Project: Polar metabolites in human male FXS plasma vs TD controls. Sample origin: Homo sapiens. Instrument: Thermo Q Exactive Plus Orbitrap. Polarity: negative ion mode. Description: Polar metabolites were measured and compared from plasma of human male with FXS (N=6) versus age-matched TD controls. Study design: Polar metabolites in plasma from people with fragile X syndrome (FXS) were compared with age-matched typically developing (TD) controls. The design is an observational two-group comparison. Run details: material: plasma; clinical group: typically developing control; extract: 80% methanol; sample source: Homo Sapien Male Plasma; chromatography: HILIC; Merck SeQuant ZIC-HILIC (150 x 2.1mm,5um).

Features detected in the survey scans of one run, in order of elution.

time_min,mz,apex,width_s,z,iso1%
9.78,176.046,9.8e4,6,-,-
9.78,164.082,9.7e4,19,-,-
9.78,205.073,9.4e4,14,-,-
9.78,96.055,8.7e4,9,-,-
9.78,149.035,8.6e4,17,-,-
9.78,151.061,8.3e4,7,-,-
9.78,191.093,8.0e4,6,-,-
9.78,148.014,8.0e4,6,-,-
9.78,232.084,7.7e4,14,-,-
9.78,153.030,7.4e4,10,-,-
9.78,244.084,7.1e4,7,-,-
9.78,218.068,7.0e4,6,-,-
9.78,178.072,6.6e4,9,-,-
9.78,370.869,4.5e5,84,1,26
9.80,94.003,1.5e5,7,-,-
9.80,195.050,9.2e4,79,-,-
9.80,76.003,7.3e4,6,-,-
9.82,293.891,3.8e5,85,-,-
9.82,134.959,7.1e4,9,-,-
9.85,78.958,3.7e5,17,-,-
9.85,161.008,2.1e5,12,-,-
9.87,133.051,6.8e5,7,-,-
9.87,130.040,6.8e5,39,-,-
9.87,93.033,6.1e5,19,-,-
9.87,160.051,3.3e5,6,-,-
9.87,210.078,2.1e5,12,-,-
9.87,183.067,1.9e5,9,-,-
9.87,156.056,1.8e5,10,-,-
9.87,228.089,1.7e5,4,-,-
9.87,229.084,1.0e5,6,-,-
9.87,176.057,8.9e4,13,-,-
9.87,162.030,8.7e4,9,-,-
9.87,223.073,8.1e4,7,-,-
9.87,203.057,7.9e4,9,-,-
9.87,227.104,7.6e4,4,-,-
9.87,167.057,6.6e4,7,-,-
9.90,152.985,6.7e5,12,-,-
9.90,207.014,4.0e5,12,-,-
9.90,205.010,1.4e5,14,-,-
9.90,192.981,9.4e4,7,-,-
9.90,94.950,7.9e4,61,-,-
9.92,96.968,6.9e5,49,-,-
9.92,75.007,5.5e5,14,-,-
9.92,78.958,4.2e5,10,-,-
9.92,209.934,1.2e5,95,-,-
9.92,433.011,1.5e5,13,1,19
9.94,237.124,6.8e5,104,-,-
9.94,297.153,3.9e5,42,-,-
9.94,133.051,3.1e5,7,-,-
9.94,223.045,1.1e5,9,-,-
9.94,142.980,6.7e4,20,-,-
9.97,139.006,2.7e5,30,-,-
9.97,105.018,1.9e5,45,-,-
9.97,135.011,1.5e5,74,-,-
9.97,499.150,1.3e5,26,-,-
9.97,485.134,1.3e5,26,-,-
9.97,120.995,6.7e4,19,-,-
9.97,430.988,1.6e5,14,-,-
9.97,248.080,1.1e5,25,-,-
9.99,75.007,6.5e5,16,-,-
9.99,93.033,5.4e5,25,-,-
9.99,137.939,4.1e5,22,-,-
9.99,339.200,3.7e5,45,1,24
9.99,344.998,1.7e5,14,-,-
9.99,353.011,1.7e5,18,-,-
9.99,508.966,1.4e5,14,1,33
9.99,266.056,1.1e5,12,-,-
9.99,124.006,1.1e5,74,-,-
9.99,298.156,7.7e4,40,-,-
9.99,258.921,6.7e4,66,-,-
10.00,312.172,2.0e5,36,-,-
10.00,315.027,9.8e4,13,-,-
10.02,222.484,4.5e5,13,1,17
10.02,336.899,2.3e5,23,1,24
10.02,326.188,1.8e5,39,-,-
10.02,262.068,1.3e5,9,-,-
10.02,238.128,9.5e4,100,-,-
10.02,189.051,9.1e4,14,-,-
10.02,475.842,8.4e4,18,-,-
10.02,95.012,7.6e4,13,-,-
10.02,562.858,2.8e5,23,1,29
10.02,485.880,2.3e5,20,-,-
10.02,388.892,1.6e5,22,-,-
10.04,444.969,2.6e5,13,1,15
10.04,94.976,1.9e5,17,-,-
10.04,135.055,1.7e5,49,-,-
10.04,200.057,1.6e5,9,-,-
10.04,486.877,1.6e5,19,-,-
10.04,411.090,1.5e5,64,1,22
10.04,225.089,1.5e5,4,-,-
10.04,174.066,1.3e5,25,-,-
10.04,132.019,1.2e5,7,-,-
10.04,312.891,1.1e5,26,-,-
10.04,96.055,1.1e5,7,-,-
10.04,229.084,1.1e5,4,-,-
10.04,242.104,1.0e5,7,-,-
10.04,185.111,1.0e5,89,-,-
10.04,185.046,1.0e5,13,-,-
10.04,240.089,9.5e4,4,-,-
10.04,177.041,9.2e4,6,-,-
10.04,414.876,8.5e4,19,1,30
10.04,269.116,7.5e4,4,-,-
10.04,164.071,7.0e4,32,-,-
10.04,79.956,6.8e4,35,-,-
10.04,253.084,6.5e4,4,-,-
10.04,396.865,2.0e5,19,-,-
10.04,525.942,8.3e4,16,-,-
10.04,547.924,6.4e4,23,-,-
10.06,101.023,6.8e5,20,-,-
10.06,467.958,1.4e5,17,-,-
10.06,161.082,1.2e5,27,-,-
10.06,176.057,9.1e4,7,-,-
10.06,307.151,7.4e4,13,-,-
10.06,136.039,7.0e4,35,-,-
10.07,474.843,2.1e5,16,-,-
10.07,466.869,1.1e5,29,1,35
10.09,133.051,5.0e5,4,-,-
10.09,89.013,9.9e4,7,-,-
10.09,162.077,9.7e4,27,-,-
10.09,328.925,9.6e4,70,1,16
10.09,544.847,7.9e4,36,1,26
10.09,165.077,7.8e4,7,-,-
10.09,640.835,7.2e4,31,-,-
10.11,213.984,4.7e5,13,-,-
10.11,152.001,3.3e5,84,-,-
10.11,172.965,9.9e4,7,-,-
10.11,193.090,7.9e4,46,-,-
10.11,175.035,7.9e4,6,-,-
10.11,185.154,6.6e4,9,-,-
10.12,237.091,1.7e5,58,-,-
10.14,210.931,4.6e5,97,-,-
10.14,122.975,1.4e5,63,-,-
10.16,94.992,2.1e5,7,-,-
10.18,133.051,4.5e5,7,-,-
10.18,78.958,4.3e5,12,-,-
10.18,139.006,2.1e5,20,-,-
10.18,89.013,9.6e4,13,-,-
10.18,158.071,8.6e4,32,-,-
10.18,366.053,8.4e4,46,-,-
10.18,467.141,8.1e4,68,-,-
10.19,285.073,7.7e4,12,1,10
10.19,294.179,6.6e4,89,-,-
10.21,108.019,3.9e5,19,-,-
10.21,198.078,2.6e5,20,-,-
10.21,94.003,2.0e5,7,-,-
10.21,116.024,1.9e5,14,-,-
10.21,152.045,1.9e5,14,-,-
10.21,166.061,1.5e5,17,-,-
10.21,303.084,1.4e5,10,-,-
10.21,138.030,1.4e5,10,-,-
10.21,108.055,1.3e5,12,-,-
10.21,191.057,1.2e5,27,-,-
10.21,200.093,1.1e5,14,-,-
10.21,135.019,1.1e5,16,-,-
10.21,203.057,1.1e5,14,-,-
10.21,164.082,1.0e5,23,-,-
10.21,211.073,1.0e5,16,-,-
10.21,134.071,1.0e5,16,-,-
10.21,140.046,1.0e5,12,-,-
10.21,111.055,1.0e5,7,-,-
10.21,135.067,9.7e4,17,-,-
10.21,199.073,9.5e4,12,-,-
10.21,367.028,9.0e4,12,-,-
10.21,165.077,8.9e4,7,-,-
10.21,115.014,8.1e4,6,-,-
10.21,224.094,8.0e4,14,-,-
10.21,177.041,8.0e4,6,-,-
10.21,110.043,7.9e4,26,-,-
10.21,176.057,7.7e4,12,-,-
10.21,126.055,7.5e4,42,-,-
10.21,147.055,7.0e4,13,-,-
10.21,176.082,6.7e4,7,-,-
10.21,425.081,3.8e5,10,1,15
10.23,101.023,6.8e5,12,-,-
10.26,172.969,9.1e4,29,-,-
10.26,230.068,9.0e4,8,-,-
10.26,191.093,7.3e4,14,-,-
10.28,91.029,5.2e5,9,-,-
10.28,75.007,5.1e5,26,-,-
10.28,133.051,4.1e5,9,-,-
10.28,150.030,1.6e5,14,-,-
10.28,132.019,1.1e5,9,-,-
10.28,167.020,9.0e4,13,-,-
10.28,148.014,7.5e4,40,-,-
10.28,246.992,2.8e5,16,-,-
10.30,368.059,3.2e5,11,1,14
10.30,209.030,2.4e5,14,-,-
10.33,216.981,3.1e5,14,-,-
10.33,149.008,1.1e5,13,-,-
10.33,138.019,9.0e4,97,-,-
10.33,217.072,6.8e4,22,-,-
10.33,118.997,6.7e4,10,-,-
10.33,120.995,6.7e4,7,-,-
10.35,172.969,8.3e4,6,-,-
10.35,72.992,7.8e4,26,-,-
10.35,200.968,6.4e4,10,-,-
10.38,137.023,2.8e5,14,-,-
10.38,172.949,1.4e5,17,-,-
10.40,136.006,1.2e5,13,-,-
10.42,93.033,5.9e5,25,-,-
10.42,172.969,1.1e5,6,-,-
10.42,289.068,6.7e4,10,-,-
10.45,133.051,3.7e5,6,-,-
10.45,148.062,9.2e4,19,-,-
10.45,117.055,6.8e4,58,-,-
10.47,168.980,1.3e5,13,-,-
10.47,175.953,7.1e4,40,-,-
10.50,134.959,6.9e4,26,-,-
10.50,220.101,6.6e4,58,-,-
10.54,91.029,6.9e5,6,-,-
10.54,121.040,6.6e5,19,-,-
10.54,159.067,4.7e5,7,-,-
10.54,133.051,4.7e5,4,-,-
10.54,256.991,3.8e5,29,-,-
10.54,162.066,2.9e5,7,-,-
10.54,189.077,2.8e5,7,-,-
10.54,94.992,2.1e5,16,-,-
10.54,214.073,1.7e5,7,-,-
10.54,94.976,1.6e5,7,-,-
10.54,183.067,1.4e5,6,-,-
10.54,262.068,1.1e5,9,-,-
10.54,191.057,1.1e5,7,-,-
10.54,200.094,1.1e5,6,-,-
10.54,212.094,9.9e4,6,-,-
10.54,135.067,8.8e4,6,-,-
10.54,176.057,8.7e4,17,-,-
10.54,199.062,8.6e4,6,-,-
10.54,200.057,8.5e4,17,-,-
10.54,193.090,7.4e4,32,-,-
10.54,158.035,7.3e4,6,-,-
10.54,156.056,6.8e4,6,-,-
10.57,92.024,5.9e5,7,-,-
10.57,96.968,5.6e5,19,-,-
10.57,136.051,5.6e5,7,-,-
10.57,156.943,4.7e5,88,-,-
10.57,110.035,3.2e5,7,-,-
10.57,107.024,3.1e5,7,-,-
10.57,124.050,2.9e5,7,-,-
10.57,177.077,2.3e5,7,-,-
10.57,164.046,1.7e5,7,-,-
10.57,138.066,1.7e5,6,-,-
10.57,150.030,1.5e5,7,-,-
10.57,201.077,1.5e5,7,-,-
10.57,94.003,1.5e5,6,-,-
10.57,123.019,1.4e5,7,-,-
10.57,108.055,1.4e5,6,-,-
10.57,135.030,1.3e5,6,-,-
10.57,273.073,1.3e5,12,1,7
10.57,166.061,1.3e5,7,-,-
10.57,176.046,1.2e5,7,-,-
10.57,211.073,1.1e5,6,-,-
10.57,178.061,1.1e5,6,-,-
10.57,164.082,1.0e5,7,-,-
10.57,119.060,1.0e5,6,-,-
10.57,110.043,9.1e4,7,-,-
10.57,203.093,8.9e4,6,-,-
10.57,142.040,8.5e4,6,-,-
10.57,182.046,7.9e4,7,-,-
10.57,165.077,7.7e4,6,-,-
10.57,177.041,7.4e4,6,-,-
10.57,176.082,7.0e4,6,-,-
10.57,104.024,6.7e4,6,-,-
10.57,94.986,6.6e4,7,-,-
10.60,236.023,8.0e4,10,-,-
10.62,205.035,1.6e5,46,-,-
10.64,91.029,5.9e5,10,-,-
10.64,172.950,1.3e5,13,-,-
10.64,213.078,8.1e4,12,-,-
10.64,313.931,6.8e4,42,-,-
10.64,191.093,6.7e4,10,-,-
10.66,133.051,4.1e5,7,-,-
10.66,135.030,1.2e5,10,-,-
10.66,203.056,8.5e4,20,-,-
10.66,210.972,8.0e4,10,-,-
10.66,172.969,7.7e4,6,-,-
10.66,95.013,6.4e4,14,-,-
10.69,288.950,2.8e5,12,-,-
10.69,172.965,9.7e4,7,-,-
10.71,287.954,8.4e4,10,-,-
10.71,366.927,7.0e4,10,1,20
10.74,121.040,5.3e5,10,-,-
10.74,80.964,5.2e5,72,-,-
10.74,133.051,3.4e5,6,-,-
10.74,340.931,2.5e5,6,1,10
10.74,139.006,2.4e5,19,-,-
10.74,562.858,1.7e5,6,-,-
10.74,165.040,1.5e5,29,-,-
10.74,418.908,9.8e4,6,-,-
10.74,146.054,7.7e4,6,-,-
10.74,174.040,7.3e4,6,-,-
10.76,174.946,4.3e5,65,-,-
10.76,137.939,4.1e5,7,-,-
10.76,351.057,3.5e5,6,1,13
10.76,234.914,2.9e5,5,-,-
10.76,252.924,2.7e5,4,-,-
10.76,312.892,1.4e5,4,-,-
10.76,259.013,1.2e5,13,-,-
10.76,142.980,1.1e5,7,-,-
10.76,132.029,7.7e4,9,-,-
10.78,98.963,3.7e5,4,-,-
10.78,79.956,2.3e5,7,-,-
10.78,426.880,1.8e5,4,1,18
10.78,271.925,1.2e5,6,-,-
10.78,260.873,6.6e4,6,-,-
10.78,236.911,6.6e4,6,-,-
10.79,330.892,4.3e5,13,1,24
10.81,291.084,6.2e5,12,1,14
10.81,96.928,2.0e5,7,-,-
10.81,96.954,1.8e5,10,-,-
10.81,96.951,1.0e5,12,-,-
10.81,408.870,8.4e4,13,1,31
10.81,218.944,6.9e4,9,-,-
10.81,389.051,5.3e5,11,1,12
10.81,254.911,4.9e5,11,-,-
10.83,253.914,5.8e5,11,1,18
10.83,79.956,3.9e5,6,-,-
10.83,138.970,3.8e5,12,-,-
10.83,94.976,1.6e5,20,-,-
10.83,254.982,1.5e5,13,-,-
10.83,272.922,1.1e5,9,-,-
10.83,238.891,9.1e4,14,-,-
10.83,313.004,6.8e4,13,-,-
10.83,136.939,6.4e4,10,-,-
10.84,254.894,6.7e4,7,-,-
10.86,175.936,7.4e5,9,1,20
10.86,196.923,6.6e5,9,-,-
10.86,176.933,6.5e5,9,-,-
10.86,97.958,6.5e5,12,-,-
10.86,133.051,5.2e5,6,-,-
10.86,87.007,5.1e5,6,-,-
10.86,118.941,3.5e5,17,-,-
10.86,156.926,1.9e5,9,-,-
10.86,138.030,1.7e5,6,-,-
10.86,146.054,1.4e5,4,-,-
10.86,212.094,1.4e5,6,-,-
10.86,228.089,1.4e5,4,-,-
10.86,314.862,1.4e5,7,-,-
10.86,178.061,1.4e5,6,-,-
10.86,176.916,1.3e5,7,-,-
10.86,200.093,1.3e5,6,-,-
10.86,164.082,1.2e5,4,-,-
10.86,226.073,1.1e5,4,-,-
10.86,195.926,1.1e5,7,-,-
10.86,196.931,1.1e5,6,-,-
10.86,218.905,1.0e5,12,-,-
10.86,110.043,9.4e4,6,-,-
10.86,149.035,8.0e4,9,-,-
10.86,142.040,7.1e4,7,-,-
10.86,246.099,6.9e4,5,-,-
10.86,223.073,6.6e4,6,-,-
10.86,236.883,1.3e5,7,-,-
10.86,456.808,6.4e4,10,-,-
10.88,336.859,1.8e5,9,-,-
10.88,106.980,1.6e5,124,-,-
10.88,330.842,1.3e5,9,-,-
10.88,148.062,7.1e4,7,-,-
10.88,120.995,7.0e4,23,-,-
10.90,93.033,6.1e5,13,-,-
10.90,191.008,1.5e5,14,-,-
10.90,152.917,8.4e4,14,-,-
10.93,101.023,6.8e5,45,-,-
10.93,136.039,8.4e4,7,-,-
10.95,294.994,5.8e5,11,1,6
10.95,74.992,1.9e5,105,-,-
10.95,293.997,1.5e5,11,-,-
10.95,107.037,7.8e4,6,-,-
10.95,250.986,7.6e4,7,-,-
10.95,185.154,7.3e4,64,-,-
10.95,274.897,6.9e4,19,-,-
10.96,371.975,2.4e5,6,-,-
10.98,450.949,1.4e5,5,1,20
10.98,86.032,1.1e5,13,-,-
10.98,189.041,7.9e4,13,-,-
10.98,502.930,2.9e5,7,1,26
11.00,82.040,7.2e5,7,-,-
11.00,81.044,7.2e5,7,-,-
11.00,107.024,6.7e5,6,-,-
11.00,110.035,5.2e5,7,-,-
11.00,172.062,4.8e5,6,-,-
11.00,138.066,3.1e5,6,-,-
11.00,135.030,3.0e5,9,-,-
11.00,116.024,2.6e5,7,-,-
11.00,120.019,2.5e5,6,-,-
11.00,152.045,2.5e5,7,-,-
11.00,134.071,2.3e5,6,-,-
11.00,150.030,2.3e5,13,-,-
11.00,228.089,2.0e5,3,-,-
11.00,96.055,1.8e5,7,-,-
11.00,148.062,1.8e5,12,-,-
11.00,174.066,1.7e5,13,-,-
11.00,225.089,1.6e5,3,-,-
11.00,177.041,1.6e5,7,-,-
11.00,140.045,1.6e5,7,-,-
11.00,158.071,1.3e5,12,-,-
11.00,170.046,1.1e5,26,-,-
11.00,141.066,1.1e5,12,-,-
11.00,167.057,1.1e5,13,-,-
11.00,224.094,9.2e4,4,-,-
11.00,147.055,9.1e4,16,-,-
11.00,126.019,9.0e4,27,-,-
